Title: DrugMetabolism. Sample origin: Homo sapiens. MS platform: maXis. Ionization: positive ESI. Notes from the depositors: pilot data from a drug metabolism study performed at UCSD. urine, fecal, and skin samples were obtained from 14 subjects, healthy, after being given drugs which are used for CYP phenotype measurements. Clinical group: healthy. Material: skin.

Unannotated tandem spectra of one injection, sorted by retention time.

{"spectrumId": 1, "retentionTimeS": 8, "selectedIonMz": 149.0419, "masses": [84.953, 105.027, 132.000, 146.025], "heights": [13, 100, 11, 21]}

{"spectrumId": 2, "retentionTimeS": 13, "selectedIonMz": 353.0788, "masses": [173.040, 173.061, 174.935, 188.941, 203.054, 204.061, 206.957, 216.018, 220.027, 229.006, 236.887, 264.075, 283.028, 353.081], "heights": [31, 13, 12, 10, 100, 15, 10, 9, 10, 13, 10, 13, 9, 25]}

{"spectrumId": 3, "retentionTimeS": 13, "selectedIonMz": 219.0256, "masses": [104.102, 129.002, 143.015, 146.991, 152.993, 155.028, 159.011, 177.006, 191.037, 192.028, 200.044, 208.042, 209.049, 219.027], "heights": [18, 7, 4, 9, 6, 8, 6, 7, 18, 5, 24, 10, 9, 100]}

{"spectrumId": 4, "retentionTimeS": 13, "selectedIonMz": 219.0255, "masses": [104.102, 147.011, 148.055, 161.029, 177.007, 178.022, 182.033, 190.035, 191.039, 195.013, 200.043, 208.049, 209.049, 219.026], "heights": [22, 12, 3, 3, 5, 3, 6, 3, 14, 5, 13, 4, 6, 100]}

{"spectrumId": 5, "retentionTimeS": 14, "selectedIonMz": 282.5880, "masses": [147.036, 153.038, 162.043, 174.043, 183.049, 184.049, 191.040, 192.053, 193.053, 200.043, 203.038, 263.060], "heights": [5, 5, 9, 7, 30, 7, 7, 100, 21, 6, 10, 9]}

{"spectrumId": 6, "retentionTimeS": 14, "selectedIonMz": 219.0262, "masses": [104.102, 129.096, 140.024, 149.008, 155.032, 156.065, 174.102, 182.111, 186.073, 189.085, 191.039, 200.050, 201.079, 219.024], "heights": [25, 14, 12, 14, 22, 14, 12, 14, 14, 15, 16, 18, 18, 100]}

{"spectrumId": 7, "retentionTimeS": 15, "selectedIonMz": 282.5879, "masses": [147.037, 148.037, 153.037, 156.043, 163.042, 173.028, 174.045, 183.048, 191.040, 192.053, 193.031, 193.055, 200.044, 203.040], "heights": [6, 7, 9, 6, 6, 6, 11, 46, 9, 100, 6, 28, 19, 8]}

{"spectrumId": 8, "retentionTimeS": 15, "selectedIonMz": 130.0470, "masses": [84.039, 84.078, 84.954, 85.024, 85.043, 102.019, 109.969, 112.082, 113.070, 119.015, 128.013, 130.045], "heights": [69, 5, 4, 3, 11, 5, 6, 4, 3, 5, 5, 100]}

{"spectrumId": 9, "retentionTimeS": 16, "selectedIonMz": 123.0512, "masses": [80.044, 123.052], "heights": [7, 100]}

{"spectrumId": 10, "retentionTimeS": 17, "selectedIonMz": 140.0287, "masses": [81.062, 121.036, 123.005, 123.052, 140.032], "heights": [19, 100, 27, 21, 50]}

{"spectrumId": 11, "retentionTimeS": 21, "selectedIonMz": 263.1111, "masses": [104.040, 137.983, 152.104, 162.999, 163.032, 172.948, 187.940, 193.000, 204.950, 245.153, 246.099, 248.953, 261.108, 263.108], "heights": [6, 6, 8, 6, 6, 7, 9, 7, 9, 7, 6, 6, 12, 100]}

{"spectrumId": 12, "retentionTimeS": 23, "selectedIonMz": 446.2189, "masses": [86.092, 130.046, 132.098, 133.100, 149.057, 154.078, 163.059, 174.994, 188.925, 202.006, 245.031, 253.110, 276.962, 300.949], "heights": [13, 7, 100, 10, 7, 11, 8, 7, 8, 9, 7, 8, 7, 7]}

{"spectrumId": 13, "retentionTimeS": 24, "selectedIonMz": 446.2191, "masses": [86.092, 132.098, 133.101, 134.045, 142.988, 149.057, 161.140, 192.062, 233.083, 273.004, 299.081, 355.083, 360.106, 382.064], "heights": [11, 100, 6, 5, 5, 14, 5, 6, 6, 6, 5, 5, 6, 6]}

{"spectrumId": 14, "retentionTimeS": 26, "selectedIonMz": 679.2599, "masses": [303.106, 337.107, 364.855, 365.090, 365.137, 366.139, 367.154, 405.074, 417.131, 442.989, 470.004, 487.002, 537.076, 549.119], "heights": [5, 53, 4, 5, 100, 12, 4, 5, 4, 5, 5, 4, 6, 4]}

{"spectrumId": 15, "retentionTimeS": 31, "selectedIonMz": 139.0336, "masses": [113.978, 125.965, 130.043, 133.046, 137.006, 139.034], "heights": [8, 7, 9, 11, 6, 100]}

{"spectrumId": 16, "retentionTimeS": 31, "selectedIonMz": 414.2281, "masses": [83.080, 100.107, 129.052, 151.062, 193.041, 233.051, 238.994, 260.047, 283.025, 283.242, 286.990, 314.955, 316.950, 381.038], "heights": [9, 100, 8, 8, 8, 8, 10, 11, 12, 8, 8, 8, 17, 10]}

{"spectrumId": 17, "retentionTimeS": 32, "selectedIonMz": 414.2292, "masses": [100.108, 101.112, 105.025, 140.071, 149.056, 173.004, 195.045, 217.024, 223.088, 265.015, 279.059, 284.049, 317.156, 412.121], "heights": [100, 5, 6, 9, 13, 5, 7, 5, 5, 5, 5, 5, 5, 6]}

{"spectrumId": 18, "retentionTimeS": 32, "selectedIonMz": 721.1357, "masses": [100.109, 243.933, 403.122, 448.860, 478.886, 503.137, 539.995, 564.638, 575.921, 587.952, 622.027, 623.032, 624.104, 677.637], "heights": [78, 7, 6, 7, 6, 7, 6, 6, 8, 9, 100, 28, 7, 6]}

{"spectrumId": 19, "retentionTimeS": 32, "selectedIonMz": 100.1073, "masses": [83.083, 84.083, 100.108], "heights": [16, 3, 100]}

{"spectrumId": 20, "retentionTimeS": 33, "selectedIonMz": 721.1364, "masses": [83.080, 100.108, 171.065, 216.918, 278.834, 345.986, 416.818, 456.041, 505.122, 558.433, 606.962, 622.030, 622.124, 623.043], "heights": [8, 100, 9, 9, 9, 9, 11, 13, 10, 9, 9, 92, 10, 19]}

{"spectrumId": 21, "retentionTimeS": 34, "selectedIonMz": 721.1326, "masses": [100.106, 101.112, 203.053, 254.129, 420.890, 517.068, 531.899, 540.016, 572.931, 579.009, 618.970, 622.028, 623.017, 625.777], "heights": [63, 12, 6, 7, 6, 6, 5, 13, 5, 6, 9, 100, 16, 6]}

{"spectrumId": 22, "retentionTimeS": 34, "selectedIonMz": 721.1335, "masses": [100.110, 101.112, 186.045, 253.065, 291.936, 375.053, 409.067, 480.831, 480.966, 503.135, 622.028, 623.040, 624.034, 639.035], "heights": [63, 12, 6, 6, 6, 9, 6, 7, 8, 9, 100, 11, 7, 6]}

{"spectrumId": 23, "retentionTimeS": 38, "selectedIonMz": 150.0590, "masses": [105.028, 150.062], "heights": [93, 100]}

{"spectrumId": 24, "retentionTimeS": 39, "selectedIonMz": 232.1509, "masses": [144.957, 149.130, 154.943, 168.071, 203.045, 207.005, 214.142, 215.147, 232.154], "heights": [11, 14, 17, 12, 17, 12, 43, 18, 100]}

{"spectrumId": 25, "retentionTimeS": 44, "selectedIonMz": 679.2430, "masses": [337.104, 338.101, 365.138, 366.127, 366.159, 367.151, 411.134, 460.962, 498.202, 571.004, 601.089, 616.104, 622.038, 663.099], "heights": [71, 8, 100, 13, 9, 6, 5, 8, 6, 6, 8, 7, 6, 6]}

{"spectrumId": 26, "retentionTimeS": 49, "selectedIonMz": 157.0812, "masses": [106.987, 114.965, 116.967, 121.096, 124.999, 136.019, 139.064, 139.077, 141.063, 142.980, 146.039, 146.956, 157.081], "heights": [18, 6, 5, 4, 9, 9, 5, 8, 5, 7, 7, 5, 100]}

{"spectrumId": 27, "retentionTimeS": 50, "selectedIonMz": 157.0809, "masses": [97.021, 110.052, 113.053, 116.043, 124.999, 129.087, 132.040, 133.977, 136.181, 141.052, 141.098, 142.981, 155.064, 157.081], "heights": [7, 4, 9, 4, 11, 5, 8, 8, 7, 6, 5, 9, 10, 100]}

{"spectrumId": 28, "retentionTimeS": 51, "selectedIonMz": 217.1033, "masses": [105.030, 127.070, 128.952, 144.976, 188.058, 195.042, 197.011, 198.048, 198.144, 204.052, 205.965, 217.102], "heights": [10, 2, 4, 3, 3, 2, 10, 2, 2, 2, 2, 100]}

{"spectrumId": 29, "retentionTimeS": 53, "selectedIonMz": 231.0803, "masses": [90.939, 105.003, 109.059, 125.985, 137.059, 156.060, 184.095, 186.989, 188.107, 206.125, 206.981, 214.128, 228.962, 231.082], "heights": [55, 65, 50, 62, 48, 50, 50, 58, 48, 58, 80, 77, 85, 100]}

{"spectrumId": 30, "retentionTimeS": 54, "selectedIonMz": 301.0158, "masses": [105.030, 123.108, 165.053, 186.088, 193.040, 206.916, 221.057, 222.060, 223.054, 238.142, 273.037, 280.948, 281.963, 299.108], "heights": [7, 6, 5, 16, 8, 6, 100, 11, 34, 7, 5, 6, 5, 8]}

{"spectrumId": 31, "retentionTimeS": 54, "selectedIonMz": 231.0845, "masses": [84.951, 105.027, 115.074, 152.045, 160.984, 166.085, 187.034, 189.035, 193.910, 197.018, 219.937, 231.085], "heights": [23, 21, 22, 38, 23, 35, 24, 30, 36, 30, 23, 100]}

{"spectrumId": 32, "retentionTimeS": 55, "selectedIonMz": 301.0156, "masses": [111.112, 139.035, 185.079, 186.090, 187.093, 202.106, 221.057, 222.063, 223.056, 238.871, 257.161, 257.973, 299.177, 301.013], "heights": [4, 6, 10, 30, 6, 5, 100, 20, 10, 4, 5, 4, 6, 10]}

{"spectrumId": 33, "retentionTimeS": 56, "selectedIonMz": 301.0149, "masses": [147.043, 185.078, 186.087, 187.089, 204.034, 219.044, 221.058, 222.064, 222.200, 223.055, 283.827, 299.165, 301.012], "heights": [4, 8, 41, 9, 12, 5, 100, 30, 4, 18, 4, 5, 12]}

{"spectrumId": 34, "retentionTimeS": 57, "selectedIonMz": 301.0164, "masses": [157.080, 185.079, 186.088, 204.027, 205.030, 221.057, 222.061, 223.057, 301.014], "heights": [4, 10, 17, 7, 4, 100, 19, 10, 19]}

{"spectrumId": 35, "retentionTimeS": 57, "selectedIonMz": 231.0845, "masses": [109.096, 115.998, 151.143, 154.933, 176.972, 179.003, 186.928, 188.114, 199.089, 207.054, 231.084], "heights": [17, 10, 22, 11, 9, 11, 12, 13, 17, 13, 100]}

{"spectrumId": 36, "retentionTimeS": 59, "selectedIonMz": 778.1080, "masses": [157.081, 158.082, 170.050, 233.079, 262.111, 338.097, 397.962, 417.829, 429.039, 614.682, 627.900, 644.019, 660.052, 716.877], "heights": [100, 12, 10, 9, 11, 9, 11, 10, 10, 9, 11, 21, 9, 9]}

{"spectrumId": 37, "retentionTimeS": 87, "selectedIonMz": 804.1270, "masses": [183.097, 184.096, 225.112, 337.095, 454.231, 460.886, 479.198, 490.447, 494.764, 578.864, 644.018, 644.707, 651.085, 696.893], "heights": [100, 12, 4, 4, 5, 6, 4, 5, 4, 4, 15, 4, 5, 5]}

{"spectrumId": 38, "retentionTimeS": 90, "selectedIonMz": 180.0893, "masses": [85.060, 86.934, 127.052, 133.063, 139.057, 143.107, 144.059, 151.058, 153.059, 155.029, 161.056, 162.075, 171.084, 180.090], "heights": [4, 4, 8, 5, 6, 11, 10, 9, 7, 5, 9, 6, 70, 100]}

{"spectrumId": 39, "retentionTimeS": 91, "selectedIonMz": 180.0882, "masses": [125.095, 150.058, 154.940, 160.943, 162.079, 163.937, 170.133, 170.964, 171.084, 173.045, 180.090], "heights": [6, 6, 5, 6, 19, 7, 4, 4, 100, 6, 58]}

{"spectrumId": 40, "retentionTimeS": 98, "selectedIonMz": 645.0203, "masses": [150.061, 264.893, 315.123, 337.105, 345.073, 366.147, 389.079, 441.051, 441.440, 453.979, 471.076, 542.502, 554.963, 577.307], "heights": [42, 39, 32, 100, 39, 27, 39, 41, 56, 44, 44, 42, 42, 63]}

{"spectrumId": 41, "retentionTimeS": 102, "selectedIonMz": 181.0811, "masses": [100.941, 113.954, 130.997, 140.950, 147.030, 150.957, 157.949, 159.006, 159.965, 179.066, 181.081], "heights": [9, 8, 7, 8, 14, 6, 22, 6, 44, 8, 100]}

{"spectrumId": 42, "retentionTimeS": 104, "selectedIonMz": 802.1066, "masses": [181.082, 183.095, 217.066, 290.853, 337.107, 447.018, 528.516, 582.023, 607.868, 621.994, 622.125, 644.031, 655.943, 749.269], "heights": [100, 27, 8, 8, 9, 8, 10, 8, 10, 8, 8, 21, 8, 8]}

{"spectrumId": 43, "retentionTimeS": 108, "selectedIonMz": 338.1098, "masses": [132.978, 181.082, 182.085, 195.213, 239.046, 242.945, 338.107], "heights": [2, 50, 9, 4, 3, 3, 100]}

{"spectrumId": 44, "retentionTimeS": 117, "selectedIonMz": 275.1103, "masses": [101.053, 107.048, 144.934, 162.078, 167.040, 182.058, 206.003, 209.140, 210.945, 225.050, 234.950, 259.115, 264.282, 271.885], "heights": [43, 29, 41, 35, 31, 49, 54, 43, 29, 43, 29, 100, 32, 43]}

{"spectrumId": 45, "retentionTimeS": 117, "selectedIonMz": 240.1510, "masses": [89.055, 133.084, 140.039, 146.974, 151.075, 151.093, 159.114, 163.076, 177.110, 178.107, 192.986, 195.122, 197.079, 221.110], "heights": [91, 100, 10, 8, 8, 27, 7, 32, 10, 8, 7, 8, 9, 8]}

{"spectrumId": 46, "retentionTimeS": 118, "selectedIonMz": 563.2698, "masses": [183.068, 221.086, 249.155, 250.164, 262.888, 294.051, 303.083, 332.031, 337.104, 337.136, 338.110, 365.135, 405.002, 407.016], "heights": [5, 5, 100, 14, 5, 4, 4, 5, 15, 9, 10, 6, 4, 4]}

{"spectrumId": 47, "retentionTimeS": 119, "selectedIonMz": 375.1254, "masses": [86.969, 147.040, 149.056, 150.057, 177.113, 181.081, 215.042, 237.979, 246.930, 283.956, 285.074, 313.133, 373.153, 375.126], "heights": [4, 4, 13, 5, 3, 5, 5, 4, 4, 4, 4, 13, 6, 100]}

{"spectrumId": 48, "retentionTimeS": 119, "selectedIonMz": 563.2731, "masses": [249.156, 250.157, 337.105, 338.106, 365.135], "heights": [100, 18, 12, 5, 6]}

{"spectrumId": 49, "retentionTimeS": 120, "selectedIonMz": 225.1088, "masses": [100.107, 132.952, 147.009, 149.053, 160.989, 166.048, 198.960, 204.962, 206.092, 207.069, 209.151, 219.995, 222.965, 225.108], "heights": [12, 7, 4, 8, 4, 7, 5, 5, 5, 7, 4, 5, 7, 100]}

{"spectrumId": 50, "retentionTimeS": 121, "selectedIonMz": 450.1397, "masses": [135.987, 151.035, 173.056, 181.049, 218.946, 239.084, 249.153, 301.125, 303.085, 304.089, 315.089, 319.081, 341.034, 368.446], "heights": [5, 11, 5, 9, 5, 5, 10, 7, 100, 22, 4, 5, 7, 5]}

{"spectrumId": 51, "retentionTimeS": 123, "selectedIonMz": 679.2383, "masses": [249.084, 278.866, 320.991, 337.105, 338.108, 341.039, 361.082, 365.136, 366.135, 622.046], "heights": [4, 5, 6, 52, 10, 5, 5, 100, 21, 7]}

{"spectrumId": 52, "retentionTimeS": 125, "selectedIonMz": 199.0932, "masses": [105.029, 111.073, 130.044, 133.046, 135.109, 141.044, 144.008, 152.089, 156.962, 161.032, 181.083, 183.106, 197.083, 199.093], "heights": [8, 13, 7, 8, 5, 9, 9, 9, 10, 8, 24, 7, 9, 100]}

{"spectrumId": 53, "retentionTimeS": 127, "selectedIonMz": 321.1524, "masses": [139.034, 153.080, 197.047, 217.042, 246.040, 249.036, 255.060, 286.020, 292.087, 303.141, 304.162, 319.140, 319.230, 321.153], "heights": [3, 2, 2, 2, 2, 2, 2, 2, 2, 42, 3, 3, 2, 100]}

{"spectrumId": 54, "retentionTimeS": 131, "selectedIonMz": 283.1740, "masses": [89.054, 90.058, 107.068, 133.083, 134.094, 135.077, 153.953, 177.112, 178.113, 179.111, 239.146, 265.142, 275.101, 281.132], "heights": [100, 7, 4, 72, 5, 4, 4, 39, 6, 6, 7, 6, 5, 7]}

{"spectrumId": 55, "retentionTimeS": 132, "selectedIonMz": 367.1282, "masses": [105.034, 277.098, 321.121, 347.168, 365.135, 367.125], "heights": [4, 7, 26, 7, 100, 5]}

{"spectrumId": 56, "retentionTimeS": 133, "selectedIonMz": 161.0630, "masses": [125.054, 136.987, 139.048, 145.013, 148.027, 148.053, 149.059, 152.950, 158.037, 161.062], "heights": [6, 9, 8, 6, 4, 20, 6, 7, 7, 100]}

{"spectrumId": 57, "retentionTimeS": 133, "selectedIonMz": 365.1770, "masses": [126.094, 153.101, 157.043, 162.055, 175.096, 225.040, 246.023, 285.244, 288.925, 294.230, 347.169, 348.184, 363.152, 365.177], "heights": [2, 2, 2, 2, 2, 2, 2, 2, 2, 2, 32, 3, 2, 100]}

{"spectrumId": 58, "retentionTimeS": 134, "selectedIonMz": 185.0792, "masses": [125.027, 126.058, 132.970, 143.957, 153.050, 154.039, 154.057, 155.063, 160.975, 161.066, 167.069, 170.055, 172.086, 185.077], "heights": [4, 4, 4, 5, 88, 6, 23, 10, 4, 5, 4, 5, 5, 100]}

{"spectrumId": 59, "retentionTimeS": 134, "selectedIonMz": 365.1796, "masses": [184.054, 185.081, 195.969, 215.060, 225.066, 237.147, 269.103, 306.143, 324.087, 347.165, 348.168, 348.199, 363.159, 365.176], "heights": [2, 4, 3, 3, 3, 3, 3, 3, 3, 23, 6, 3, 3, 100]}

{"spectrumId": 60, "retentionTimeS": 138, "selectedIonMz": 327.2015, "masses": [89.054, 90.057, 107.043, 133.082, 177.110, 178.110, 195.123, 211.105, 221.139, 239.154, 281.116, 283.179, 305.050, 327.205], "heights": [75, 5, 4, 100, 17, 6, 4, 5, 9, 6, 4, 7, 5, 64]}
